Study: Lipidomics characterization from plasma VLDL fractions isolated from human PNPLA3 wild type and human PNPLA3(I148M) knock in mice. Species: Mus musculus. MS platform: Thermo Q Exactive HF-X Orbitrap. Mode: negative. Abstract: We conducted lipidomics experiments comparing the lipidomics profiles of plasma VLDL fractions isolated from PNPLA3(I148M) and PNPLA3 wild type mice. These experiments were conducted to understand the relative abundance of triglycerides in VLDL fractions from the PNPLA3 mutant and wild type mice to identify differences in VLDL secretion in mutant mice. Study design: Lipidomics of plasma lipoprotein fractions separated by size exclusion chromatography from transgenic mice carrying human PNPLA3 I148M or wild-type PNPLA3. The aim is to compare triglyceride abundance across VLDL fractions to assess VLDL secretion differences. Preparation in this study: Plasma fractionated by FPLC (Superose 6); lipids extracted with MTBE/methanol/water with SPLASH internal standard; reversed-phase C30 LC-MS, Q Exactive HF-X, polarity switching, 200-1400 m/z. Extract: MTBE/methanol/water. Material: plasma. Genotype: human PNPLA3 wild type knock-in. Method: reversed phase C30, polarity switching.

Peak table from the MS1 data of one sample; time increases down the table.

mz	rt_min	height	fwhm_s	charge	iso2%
249.9638	11.81	9.5e4	10	-	-
602.8527	11.81	5.7e4	7	-	-
362.8758	11.81	5.6e4	11	-	-
554.8738	11.83	8.4e4	27	-	-
482.9576	11.84	7.2e4	12	-	-
294.9538	11.84	7.2e4	7	-	-
230.0414	11.84	6.8e4	44	-	-
582.9085	11.87	8.1e4	32	-	-
278.1109	11.87	7.4e4	6	-	-
301.5270	11.87	6.9e4	35	-	-
350.8674	11.89	1.2e5	12	-	-
248.7296	11.89	8.8e4	45	-	-
540.8576	11.89	7.3e4	18	-	-
257.9395	11.95	1.5e5	122	-	-
231.0481	11.95	7.5e4	17	-	-
403.0931	11.96	9.7e4	85	-	-
688.9577	11.96	6.7e4	7	-	-
560.8761	11.98	2.0e5	12	-	-
249.9639	11.98	1.0e5	7	-	-
640.8096	11.98	8.1e4	6	-	-
267.0679	11.98	7.4e4	11	-	-
484.9548	11.98	7.0e4	4	-	-
610.8421	11.99	7.8e4	9	-	-
249.0102	12.00	2.0e5	5	-	-
466.9450	12.00	5.6e4	9	-	-
249.1182	12.03	1.0e5	20	-	-
602.8544	12.03	6.1e4	8	-	-
227.0279	12.03	4.0e4	8	-	-
652.8290	12.05	1.1e5	14	-	-
701.5858	12.05	7.1e4	11	-	-
212.9648	12.05	6.6e4	11	-	-
634.8806	12.05	6.2e4	7	-	-
590.8976	12.05	5.6e4	6	-	-
287.0985	12.06	7.7e4	35	-	-
843.5939	12.06	7.0e4	18	-	-
384.9484	12.08	9.2e4	94	-	-
236.9298	12.08	8.2e4	5	-	-
642.8068	12.08	6.2e4	14	-	-
828.5644	12.09	1.7e5	7	-	-
452.9234	12.09	1.2e5	8	-	-
514.8938	12.09	1.1e5	38	-	-
838.9487	12.09	8.4e4	13	-	-
396.8911	12.09	5.1e4	4	-	-
346.9973	12.11	7.6e4	14	-	-
439.4162	12.11	6.7e4	8	-	-
200.9189	12.12	5.0e4	9	-	-
756.9468	12.14	6.8e4	11	-	-
721.5863	12.15	1.2e5	20	-	-
207.9309	12.17	1.2e5	38	-	-
720.5912	12.18	1.5e5	29	-	-
219.0983	12.18	9.3e4	47	-	-
624.8606	12.18	8.6e4	42	-	-
814.6018	12.18	7.0e4	7	-	-
300.0816	12.21	6.4e4	8	-	-
699.6196	12.21	6.2e4	11	-	-
245.9889	12.21	5.9e4	6	-	-
303.9142	12.21	5.5e4	7	-	-
799.6104	12.23	1.5e5	22	-	-
540.9244	12.23	6.9e4	10	-	-
656.8227	12.24	1.1e5	14	-	-
312.9112	12.24	1.1e5	12	-	-
212.8820	12.24	6.9e4	8	-	-
918.5514	12.24	6.9e4	5	-	-
362.9415	12.26	6.3e4	19	-	-
262.0749	12.27	2.0e5	8	-	-
747.6130	12.27	2.0e5	25	-	-
483.4427	12.27	1.0e5	7	-	-
467.4476	12.27	7.8e4	8	-	-
248.9493	12.28	2.1e5	11	-	-
553.8805	12.28	1.6e5	12	-	-
224.8065	12.28	1.3e5	49	-	-
434.9808	12.28	1.3e5	12	-	-
542.8305	12.28	1.2e5	12	-	-
638.8126	12.28	6.1e4	19	-	-
534.8672	12.30	2.0e5	13	-	-
460.8920	12.30	1.8e5	13	-	-
212.9789	12.30	1.6e5	23	-	-
521.9159	12.30	1.4e5	13	-	-
812.6281	12.30	1.3e5	27	-	-
471.9430	12.30	1.2e5	16	-	-
439.4160	12.30	1.2e5	14	-	-
462.8892	12.30	1.1e5	11	-	-
555.8775	12.30	1.1e5	13	-	-
876.5772	12.30	1.0e5	5	-	-
411.3852	12.30	1.0e5	20	-	-
448.9969	12.30	9.9e4	9	-	-
524.8201	12.30	9.9e4	12	-	-
544.8519	12.30	9.5e4	8	-	-
527.4670	12.30	9.5e4	12	-	-
582.8436	12.30	9.3e4	12	-	-
620.7991	12.30	9.0e4	11	-	-
397.3690	12.30	7.9e4	19	-	-
624.7938	12.30	7.3e4	5	-	-
722.5891	12.30	4.9e4	11	-	-
532.9314	12.31	1.8e5	10	-	-
508.8690	12.31	1.7e5	12	-	-
488.8621	12.31	1.1e5	12	-	-
287.0694	12.31	1.1e5	18	-	-
413.0908	12.31	1.0e5	20	-	-
530.8107	12.31	9.7e4	10	-	-
311.1694	12.31	8.3e4	5	-	-
353.9547	12.31	7.7e4	24	-	-
526.8167	12.33	1.4e5	11	-	-
528.8139	12.33	1.3e5	12	-	-
576.8162	12.33	1.2e5	14	-	-
249.2144	12.33	9.8e4	11	-	-
358.0863	12.33	9.8e4	23	-	-
558.8680	12.33	9.3e4	11	-	-
342.0533	12.33	8.6e4	15	-	-
844.9495	12.33	8.0e4	7	-	-
450.9935	12.33	6.4e4	9	-	-
253.0821	12.33	6.4e4	7	-	-
436.9523	12.33	5.8e4	4	-	-
249.9639	12.34	1.9e5	18	-	-
540.8338	12.34	1.6e5	12	-	-
564.8956	12.34	1.6e5	11	-	-
262.9896	12.34	1.3e5	20	-	-
474.9075	12.34	1.2e5	12	-	-
474.9330	12.34	1.2e5	12	-	-
238.0078	12.34	1.1e5	24	-	-
488.9492	12.34	1.1e5	12	-	-
622.7964	12.34	1.0e5	12	-	-
544.8269	12.34	8.8e4	9	-	-
290.1194	12.34	8.1e4	12	-	-
458.9559	12.34	8.1e4	6	-	-
481.4635	12.34	7.8e4	11	-	-
702.5883	12.34	5.1e4	7	-	-
568.8913	12.36	2.1e5	16	-	-
472.9109	12.36	2.0e5	12	-	-
602.8519	12.36	1.4e5	14	-	-
424.9340	12.36	1.2e5	11	-	-
600.8539	12.36	1.2e5	12	-	-
287.0982	12.36	9.6e4	13	-	-
209.1542	12.36	7.1e4	14	-	-
468.9222	12.36	5.9e4	9	-	-
504.8756	12.37	1.8e5	13	-	-
574.8196	12.37	1.7e5	12	-	-
534.9298	12.37	1.4e5	15	-	-
530.9348	12.37	1.4e5	12	-	-
538.8377	12.37	1.1e5	13	-	-
918.6142	12.37	1.0e5	6	-	-
267.0679	12.37	1.0e5	34	-	-
438.9495	12.37	8.3e4	12	-	-
468.9157	12.37	7.5e4	9	-	-
245.9890	12.37	6.0e4	8	-	-
770.9619	12.39	1.2e5	11	-	-
422.9365	12.39	1.1e5	12	-	-
772.9588	12.39	9.7e4	11	-	-
483.9614	12.39	9.6e4	11	-	-
278.1109	12.39	9.5e4	27	-	-
485.9585	12.39	9.4e4	9	-	-
524.9071	12.39	9.4e4	10	-	-
727.6010	12.39	9.3e4	11	-	-
407.1692	12.39	8.6e4	8	-	-
202.9177	12.39	6.9e4	6	-	-
480.9609	12.40	2.1e5	13	-	-
470.9134	12.40	1.9e5	12	-	-
566.8931	12.40	1.8e5	12	-	-
517.9225	12.40	1.6e5	12	-	-
570.8254	12.40	1.5e5	12	-	-
454.9009	12.40	1.4e5	12	-	-
722.6184	12.40	1.3e5	10	-	-
369.1029	12.40	1.1e5	18	-	-
496.8502	12.40	1.0e5	13	-	-
425.4006	12.40	8.4e4	25	-	-
414.1247	12.40	7.2e4	32	-	-
383.3533	12.40	6.5e4	8	-	-
420.9397	12.40	5.8e4	10	-	-
473.9394	12.42	1.1e5	10	-	-
280.0898	12.42	1.1e5	32	-	-
344.0909	12.42	7.9e4	14	-	-
428.9635	12.42	6.7e4	6	-	-
428.1019	12.42	6.6e4	6	-	-
372.1271	12.42	6.4e4	24	-	-
616.8706	12.42	6.2e4	10	-	-
576.7911	12.42	5.1e4	8	-	-
590.8324	12.43	1.8e5	12	-	-
507.9006	12.43	1.8e5	14	-	-
443.1516	12.43	1.3e5	16	-	-
455.4112	12.43	1.1e5	11	-	-
507.2076	12.43	1.0e5	30	-	-
876.5243	12.43	9.6e4	9	-	-
690.9554	12.43	9.4e4	17	-	-
453.4318	12.43	8.1e4	25	-	-
499.4362	12.43	8.0e4	11	-	-
496.9735	12.43	7.5e4	12	-	-
436.9781	12.43	7.3e4	12	-	-
498.9706	12.43	7.2e4	12	-	-
331.1127	12.43	6.5e4	8	-	-
208.0725	12.45	1.4e5	17	-	-
735.5825	12.45	1.2e5	18	-	-
814.6014	12.45	1.1e5	14	-	-
253.1447	12.45	1.1e5	22	-	-
793.6295	12.45	1.0e5	15	-	-
701.5852	12.45	1.0e5	18	-	-
386.1299	12.45	7.2e4	19	-	-
356.9769	12.45	6.8e4	4	-	-
944.5090	12.45	6.7e4	5	-	-
783.6000	12.46	6.6e4	12	-	-
604.8516	12.48	1.9e5	12	-	-
